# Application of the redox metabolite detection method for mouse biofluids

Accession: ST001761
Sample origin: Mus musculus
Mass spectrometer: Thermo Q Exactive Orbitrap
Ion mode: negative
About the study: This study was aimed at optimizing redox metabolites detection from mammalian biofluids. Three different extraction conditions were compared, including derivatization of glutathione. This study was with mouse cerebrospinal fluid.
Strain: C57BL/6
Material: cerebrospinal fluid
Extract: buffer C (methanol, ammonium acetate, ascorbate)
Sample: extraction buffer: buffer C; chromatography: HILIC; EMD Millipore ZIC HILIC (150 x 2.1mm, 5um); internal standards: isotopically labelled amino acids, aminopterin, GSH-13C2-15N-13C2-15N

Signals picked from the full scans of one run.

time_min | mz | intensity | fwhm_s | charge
13.65 | 122.968 | 1.4e5 | 24 | -
13.65 | 177.029 | 3.7e4 | 24 | -
13.65 | 159.066 | 3.2e4 | 175 | -
13.65 | 265.164 | 2.2e4 | 30 | -
13.65 | 197.958 | 2.0e4 | 20 | -
13.65 | 197.097 | 1.9e4 | 11 | -
13.65 | 139.015 | 1.8e4 | 20 | -
13.65 | 90.028 | 1.7e4 | 18 | -
13.65 | 88.988 | 1.7e4 | 15 | -
13.68 | 156.953 | 2.2e4 | 41 | -
13.68 | 188.955 | 2.0e4 | 46 | -
13.68 | 112.004 | 1.8e4 | 24 | -
13.72 | 123.009 | 2.4e4 | 62 | -
13.72 | 197.155 | 2.3e4 | 26 | -
13.72 | 163.077 | 2.1e4 | 71 | -
13.72 | 119.035 | 1.7e4 | 37 | -
13.76 | 166.066 | 1.8e4 | 34 | -
13.79 | 94.030 | 2.2e4 | 43 | -
13.79 | 240.059 | 2.2e4 | 5 | -
13.79 | 134.961 | 1.9e4 | 64 | -
13.83 | 96.977 | 7.0e4 | 11 | -
13.83 | 134.047 | 3.0e4 | 15 | -
13.83 | 165.997 | 2.5e4 | 55 | -
13.83 | 125.024 | 2.3e4 | 47 | -
13.83 | 111.028 | 1.8e4 | 23 | -
13.87 | 306.897 | 2.5e4 | 31 | -
13.87 | 113.036 | 2.1e4 | 37 | -
13.87 | 166.023 | 2.1e4 | 18 | -
13.87 | 239.202 | 1.9e4 | 10 | -
13.87 | 168.949 | 1.7e4 | 11 | -
13.90 | 347.026 | 3.4e4 | 17 | -
13.90 | 254.221 | 2.3e4 | 28 | -
13.90 | 149.061 | 2.1e4 | 110 | -
13.90 | 126.092 | 1.7e4 | 20 | -
13.90 | 116.072 | 1.7e4 | 18 | -
13.98 | 151.077 | 2.6e4 | 43 | -
13.98 | 268.925 | 2.5e4 | 6 | -
13.98 | 197.958 | 2.0e4 | 25 | -
13.98 | 142.981 | 1.9e4 | 16 | -
14.01 | 221.118 | 2.6e4 | 31 | -
